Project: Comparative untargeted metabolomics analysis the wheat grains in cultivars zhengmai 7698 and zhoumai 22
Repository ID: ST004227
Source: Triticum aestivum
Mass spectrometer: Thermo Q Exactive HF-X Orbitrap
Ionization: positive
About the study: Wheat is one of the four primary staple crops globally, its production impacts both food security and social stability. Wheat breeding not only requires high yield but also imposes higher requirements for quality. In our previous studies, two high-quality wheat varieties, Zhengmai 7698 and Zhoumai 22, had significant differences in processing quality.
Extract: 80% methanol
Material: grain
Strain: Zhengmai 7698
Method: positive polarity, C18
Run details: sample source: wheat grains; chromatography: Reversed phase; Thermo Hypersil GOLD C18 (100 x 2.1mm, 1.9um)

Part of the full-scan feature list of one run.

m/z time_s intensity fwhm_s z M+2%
309.1224 411 7.1e6 5 - -
121.0285 411 7.0e6 4 - -
331.1047 411 3.6e6 5 - -
433.3437 411 2.0e7 47 1 6
251.1616 411 6.0e6 11 - -
304.2997 411 5.4e6 4 1 -
217.0835 411 5.1e6 4 - -
311.0800 411 4.3e6 4 - -
310.2352 413 5.6e6 5 1 -
332.3157 413 4.9e6 4 - -
310.2714 414 2.6e7 4 1 -
336.2506 414 2.1e7 17 1 -
279.2317 414 2.3e7 4 1 -
353.1997 414 1.3e7 4 1 -
297.2423 414 1.3e7 4 1 -
315.2529 414 6.0e6 4 1 -
261.2212 414 5.3e6 4 - -
347.1251 414 4.0e6 5 - -
278.2090 415 7.3e6 8 1 -
347.1827 415 5.7e6 5 1 -
184.1696 416 7.1e6 4 - -
206.1516 416 7.0e6 5 - -
413.0730 416 6.4e6 9 1 19
479.2611 417 1.2e7 3 1 -
113.0235 417 7.2e6 4 - -
345.1219 417 5.2e6 4 - -
313.0957 417 5.0e6 4 - -
288.1481 417 5.4e6 4 - -
383.2771 417 3.7e6 12 1 -
347.2192 417 3.5e6 16 - -
247.1304 417 3.4e6 4 - -
525.3027 418 6.0e6 5 1 -
244.2635 419 2.2e7 5 1 -
428.3885 419 8.2e6 5 1 -
299.1616 420 7.6e6 4 1 -
174.1277 420 3.6e6 5 - -
134.9964 421 1.2e7 172 - -
297.1855 421 6.5e6 43 - -
430.4043 421 5.8e6 4 1 -
243.1355 421 1.8e7 4 1 -
